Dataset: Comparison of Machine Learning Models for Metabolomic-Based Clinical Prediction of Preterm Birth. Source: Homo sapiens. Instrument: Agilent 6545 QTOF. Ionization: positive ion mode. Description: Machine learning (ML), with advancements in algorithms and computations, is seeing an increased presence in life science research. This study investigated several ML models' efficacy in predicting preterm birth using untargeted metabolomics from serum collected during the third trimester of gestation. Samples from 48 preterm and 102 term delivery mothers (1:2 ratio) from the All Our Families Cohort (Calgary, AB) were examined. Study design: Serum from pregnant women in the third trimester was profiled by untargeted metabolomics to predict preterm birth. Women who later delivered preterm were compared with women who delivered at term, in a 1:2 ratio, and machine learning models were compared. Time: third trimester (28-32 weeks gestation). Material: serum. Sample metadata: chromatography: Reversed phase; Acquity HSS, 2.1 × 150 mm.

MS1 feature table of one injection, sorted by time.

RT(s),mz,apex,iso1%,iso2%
598,161.096,8.3e2,-,-
598,206.101,7.1e2,-,-
598,393.157,5.9e2,-,-
598,651.911,5.6e2,-,-
599,430.387,1.2e3,30,-
599,322.236,8.7e2,-,-
599,215.106,7.4e2,-,-
599,568.335,5.2e2,-,-
599,299.161,1.8e3,-,-
599,185.588,1.4e3,22,-
599,449.147,5.1e2,-,-
599,249.182,8.8e2,-,-
600,629.396,1.3e3,-,-
600,194.593,7.6e2,-,-
600,479.319,6.2e2,-,-
600,423.197,1.4e3,-,-
600,570.354,1.0e3,-,-
600,488.333,7.4e2,-,-
600,92.503,5.2e2,-,-
602,246.623,1.3e3,30,-
602,490.310,3.9e3,56,-
602,476.273,1.9e3,23,-
602,331.187,1.7e3,20,-
602,629.897,8.1e2,43,-
602,201.975,6.9e2,-,-
602,487.832,1.3e3,-,-
602,269.208,1.1e3,-,-
603,91.504,2.7e3,-,-
603,539.317,1.8e3,-,-
603,327.192,1.3e3,-,-
603,91.007,9.1e2,-,-
603,429.141,7.5e2,-,-
604,468.297,3.7e3,55,-
604,607.382,1.8e3,69,-
604,142.976,9.1e2,-,-
604,465.819,1.2e3,55,-
604,505.309,5.2e2,51,-
604,679.458,3.6e3,28,-
604,457.305,5.8e2,51,-
605,329.207,1.4e3,-,-
605,279.194,7.7e2,-,-
605,523.249,9.3e2,-,-
605,467.259,1.9e3,-,-
605,604.905,6.9e2,-,-
605,583.344,5.6e2,-,-
606,595.255,6.5e2,49,-
606,674.502,5.5e2,-,-
606,297.647,1.1e3,-,-
606,605.407,5.2e2,-,-
607,524.298,1.6e3,47,-
607,762.977,1.0e3,81,-
607,296.145,7.9e2,35,-
607,799.978,5.3e2,98,-
607,765.986,3.1e3,83,-
607,580.290,1.6e3,32,-
607,295.643,1.1e3,25,-
607,525.297,8.1e2,45,-
607,808.474,7.3e2,73,-
607,618.245,6.9e2,40,-
607,913.604,6.2e2,-,-
607,269.642,5.5e2,-,-
607,586.307,3.7e3,22,-
607,298.144,1.2e3,-,-
607,597.280,1.0e3,-,-
607,276.633,1.0e3,-,-
607,534.292,9.3e2,48,-
607,526.301,9.0e2,47,-
607,962.590,5.3e2,55,-
607,654.295,5.1e2,-,-
608,297.146,2.8e3,-,-
608,603.297,2.4e3,26,-
608,522.794,6.8e2,97,-
608,540.317,1.3e3,52,-
608,790.992,6.7e2,97,-
608,521.328,6.1e2,-,-
608,214.216,8.2e2,-,-
609,292.654,1.7e3,33,-
609,313.670,5.4e2,-,-
609,445.311,7.9e2,-,-
609,298.176,3.1e3,16,-
609,585.370,2.0e3,60,-
609,583.393,5.4e2,-,-
610,309.181,3.4e3,18,-
610,98.984,2.7e3,-,-
610,312.228,2.5e3,21,-
610,140.068,1.9e3,-,-
610,869.578,8.3e2,-,-
611,582.892,7.7e2,-,-
611,586.373,5.2e2,-,-
612,447.286,5.5e2,-,-
613,377.191,8.7e2,-,-
613,365.192,3.1e3,19,-
613,443.806,1.1e3,47,-
613,635.432,3.0e3,28,-
613,446.785,1.8e3,-,-
613,525.265,5.7e2,-,-
614,544.336,1.7e3,24,-
615,446.283,3.9e3,-,-
615,319.223,1.7e3,22,-
615,366.298,1.0e3,-,-
615,560.879,9.6e2,60,-
615,563.357,2.7e3,23,-
615,280.654,1.4e3,35,-
616,680.430,7.1e2,-,-
617,563.858,1.5e3,-,-
618,424.270,3.2e3,-,-
618,204.138,2.3e3,-,-
618,243.134,7.6e2,-,-
618,825.552,1.1e3,-,-
618,611.301,6.0e2,-,-
619,541.845,1.8e3,-,-
619,372.272,1.7e3,28,-
619,293.207,6.1e2,-,-
619,69.994,2.9e3,-,-
619,538.866,1.2e3,57,-
619,203.599,8.9e2,-,-
620,541.343,3.3e3,-,-
620,424.772,1.2e3,-,-
620,658.918,7.0e2,-,-
620,665.440,6.6e2,-,-
620,461.283,5.4e2,-,-
620,421.793,7.9e2,-,-
620,157.083,7.4e2,-,-
621,480.306,2.3e3,20,-
621,502.288,7.4e2,-,-
621,542.346,7.5e2,-,-
622,621.415,1.2e3,30,-
622,591.406,2.0e3,29,-
622,438.296,1.1e3,-,-
622,658.416,1.0e3,-,-
622,178.088,8.1e2,-,-
622,333.166,5.4e2,-,-
623,194.593,3.1e3,21,-
623,354.262,1.2e3,-,-
623,399.174,9.1e2,-,-
623,577.391,1.9e3,28,-
623,224.092,6.4e2,-,-
624,519.330,3.6e3,50,-
624,249.184,1.2e3,-,-
624,528.408,8.1e2,-,-
625,531.351,3.1e3,24,-
625,533.363,2.8e3,24,-
625,285.152,1.8e3,31,-
625,513.340,9.5e2,-,-
625,569.298,7.8e2,-,-
625,548.377,1.9e3,25,-
625,575.314,6.2e2,-,-
625,576.408,2.5e3,-,-
625,365.134,8.1e2,-,-
625,285.203,7.5e2,-,-
626,516.853,1.1e3,55,-
626,636.905,8.1e2,-,-
626,402.258,1.7e3,42,-
626,484.382,1.1e3,-,-
626,520.334,7.4e2,-,-
626,263.197,7.3e2,-,-
626,781.526,1.7e3,-,-
626,292.283,5.8e2,-,-
626,629.313,5.1e2,-,-
627,289.640,1.8e3,38,-
627,104.106,1.5e3,-,-
627,140.067,1.4e3,-,-
627,336.310,1.4e3,-,-
627,440.356,8.6e2,-,-
627,606.306,6.9e2,-,-
627,290.638,6.7e2,-,-
627,612.322,6.1e2,-,-
627,291.252,5.3e2,-,-
627,636.404,1.3e3,-,-
627,451.228,7.8e2,-,-
627,247.226,6.1e2,-,-
628,281.155,2.4e3,-,-
628,623.298,9.5e2,34,-
628,308.278,6.7e2,-,-
628,396.330,6.5e2,-,-
628,782.529,5.8e2,-,-
628,480.342,9.4e2,-,-
628,533.148,6.8e2,-,-
628,380.335,5.5e2,-,-
629,545.378,1.3e3,31,-
629,352.304,5.5e2,-,-
630,504.349,2.2e3,24,-
630,482.358,1.4e3,-,-
630,203.106,2.2e3,15,-
630,476.320,1.9e3,28,-
630,318.062,1.1e3,-,-
630,367.147,1.0e3,-,-
630,418.740,9.9e2,54,-
630,331.223,7.7e2,-,-
630,175.111,6.9e2,-,-
630,296.153,6.8e2,-,-
631,199.093,2.4e3,-,-
631,277.179,2.4e3,-,-
631,459.293,2.0e3,24,-
631,57.069,1.4e3,-,-
631,178.580,1.1e3,-,-
631,249.124,1.0e3,-,-
631,361.130,8.3e2,-,-
631,300.089,8.0e2,-,-
631,259.063,1.1e3,-,-
632,547.379,1.2e3,-,-
632,611.912,6.2e2,-,-
632,199.595,5.2e2,-,-
632,614.391,1.7e3,26,-
633,738.503,7.1e2,-,-
633,497.318,3.7e3,49,-
633,494.840,1.2e3,60,-
633,486.326,5.4e2,56,-
635,614.892,1.2e3,-,-
635,737.500,1.9e3,-,-
635,283.223,1.0e3,-,-
635,498.321,6.9e2,-,-
636,380.244,5.8e2,-,-
636,590.401,6.0e2,-,-
636,593.380,5.1e2,-,-
637,476.308,6.4e2,-,-
637,415.301,5.4e2,-,-
638,472.826,1.2e3,-,-
638,592.378,1.9e3,67,-
638,475.304,3.8e3,-,-
638,361.233,7.1e2,-,-
639,399.198,1.1e3,40,-
639,317.207,6.8e2,-,-
639,473.328,5.7e2,-,-
639,405.260,5.6e2,-,-
639,449.285,5.3e2,-,-
639,236.164,2.3e3,20,-
639,464.312,8.6e2,-,-
639,589.900,8.6e2,-,-
639,277.179,3.6e3,17,-
639,475.806,1.8e3,-,-
639,142.976,9.2e2,-,-
640,399.249,2.9e3,18,-
640,199.093,1.4e3,26,-
640,444.306,1.2e3,-,-
640,161.096,5.2e2,-,-
640,262.143,1.2e3,-,-
640,178.580,2.1e3,-,-
643,693.474,1.7e3,-,-
643,311.197,1.5e3,-,-
643,570.866,1.5e3,-,-
643,101.950,1.1e3,-,-
643,371.275,9.6e2,-,-
643,567.887,8.9e2,-,-
644,687.437,5.8e2,71,-
644,694.476,6.5e2,-,-
644,454.294,5.1e2,-,-
644,568.388,6.3e2,-,-
645,570.364,2.5e3,28,-
645,453.793,1.5e3,-,-
645,327.249,1.1e3,-,-
646,111.020,5.9e2,-,-
646,331.187,2.2e3,17,-
647,453.291,3.2e3,-,-
647,450.814,9.7e2,49,-
647,354.262,6.3e2,-,-
647,549.355,5.6e2,-,-
648,465.244,8.3e2,-,-
648,281.171,1.1e3,-,-
648,335.124,1.3e3,-,-
649,567.348,9.0e2,31,-
649,548.853,1.3e3,-,-
649,665.425,1.0e3,-,-
649,367.186,1.2e3,-,-
649,508.374,6.8e2,-,-
650,548.352,2.6e3,-,-
650,545.874,1.0e3,-,-
650,665.926,5.4e2,-,-
651,295.166,9.3e2,-,-
652,409.197,2.1e3,21,-
652,140.951,6.5e2,-,-
652,546.375,6.2e2,-,-
653,431.278,2.0e3,49,-
653,643.913,6.5e2,52,-
653,428.800,5.8e2,42,-
654,839.568,7.7e2,-,-
654,314.304,1.8e3,21,-
654,649.447,9.8e2,-,-
654,269.247,6.6e2,-,-
655,643.411,9.8e2,-,-
655,354.263,8.9e2,-,-
655,331.187,1.9e3,23,-
655,640.934,5.7e2,56,-
655,495.292,2.3e3,24,-
655,465.244,1.1e3,-,-
656,339.156,1.8e3,23,37
656,526.840,1.3e3,-,-
656,57.069,6.2e2,-,-
656,200.083,6.6e2,-,-
657,363.110,7.2e2,-,-
657,523.861,1.1e3,56,-
658,205.085,5.8e2,-,-
658,526.338,2.4e3,-,-
658,409.197,1.7e3,24,-
658,411.092,7.6e2,-,-
659,621.900,7.6e2,47,-
660,527.342,5.8e2,-,-
661,315.228,9.8e2,-,-
661,591.406,7.1e2,-,-
661,618.920,6.1e2,60,-
662,621.398,1.1e3,-,-
662,504.325,2.1e3,19,-
662,354.262,1.0e3,-,-
663,547.380,9.8e2,34,-
663,409.767,6.4e2,-,-
663,504.827,1.2e3,34,-
663,353.207,1.1e3,-,-
664,795.541,8.2e2,35,-
664,503.353,1.5e3,29,-
664,409.265,1.1e3,-,-
665,331.223,8.5e2,-,-
665,501.847,1.1e3,48,-
666,459.327,2.5e3,21,-
667,605.421,5.4e2,-,-
667,415.301,3.8e3,21,-
667,596.908,5.3e2,-,-
668,599.385,1.2e3,70,-
668,186.583,1.2e3,-,-
668,350.325,6.8e2,-,-
669,297.239,7.8e2,-,-
672,482.314,2.1e3,47,-
672,751.515,6.7e2,-,-
673,361.175,1.4e3,23,-
673,479.835,8.0e2,-,-
674,545.306,6.0e2,-,-
674,577.372,1.4e3,60,-
675,574.894,5.5e2,-,-
677,349.176,1.4e3,-,-
678,391.186,7.9e2,-,-
679,211.112,5.3e2,-,-
679,439.187,7.6e2,-,-
680,460.801,7.1e2,-,-
681,375.249,6.3e2,-,-
681,509.307,6.1e2,-,-
681,223.988,5.1e2,-,-
682,361.176,1.4e3,-,-
682,555.860,7.7e2,-,-
682,552.881,7.2e2,46,-
682,650.420,5.8e2,-,-
683,457.821,5.2e2,-,-
683,555.359,1.4e3,-,-
684,460.299,1.2e3,-,-
685,201.975,1.0e3,-,-
687,315.228,7.2e2,-,-
687,313.212,3.4e3,18,-
687,524.369,8.7e2,-,-
687,479.259,9.7e2,-,-
688,327.228,1.5e3,26,-
689,605.421,6.8e2,-,-
689,530.868,5.3e2,-,-
690,533.346,1.1e3,-,-
690,561.395,8.1e2,-,-
690,303.230,1.1e3,-,-
691,628.406,6.0e2,-,-
692,325.212,2.5e3,21,-
692,348.288,1.1e3,-,-
692,438.286,6.9e2,-,-
692,533.847,6.7e2,-,-
692,517.369,7.4e2,-,-
693,473.343,7.0e2,-,-
696,429.317,6.5e2,-,-
697,512.502,1.7e3,38,-
698,511.333,1.1e3,-,-
699,606.393,6.2e2,80,-
699,511.835,5.4e2,-,-
700,425.213,5.6e2,-,-
701,228.232,1.5e3,-,-
701,105.953,9.1e2,-,-
702,549.338,1.4e3,26,-
703,311.218,5.9e2,-,-
703,376.317,9.5e2,-,-
704,493.275,8.8e2,-,-
705,584.380,5.9e2,-,-
706,385.290,6.7e2,-,-
707,315.228,1.8e3,18,-
707,332.278,1.7e3,-,-
707,341.265,9.0e2,-,-
707,111.116,1.7e3,-,-
707,489.320,6.2e2,-,-
708,199.169,2.6e3,12,-
711,313.233,8.0e2,-,-
711,336.309,5.4e2,-,-
712,297.239,1.5e3,-,-
713,103.955,2.1e3,-,-
716,562.367,5.4e2,-,-
716,335.150,1.5e3,-,-
716,496.362,8.4e2,-,-
717,473.285,1.5e3,26,-
717,466.533,1.4e3,38,-
720,311.255,1.7e3,-,-
720,355.280,1.1e3,28,-
721,378.356,5.8e2,-,-
721,375.305,1.2e3,-,-
721,118.122,8.4e2,-,-
721,619.437,5.8e2,-,-
721,540.533,2.7e3,31,-
721,352.319,2.0e3,17,-
721,397.377,1.6e3,26,-
722,489.353,1.5e3,29,-
722,475.301,1.2e3,31,-
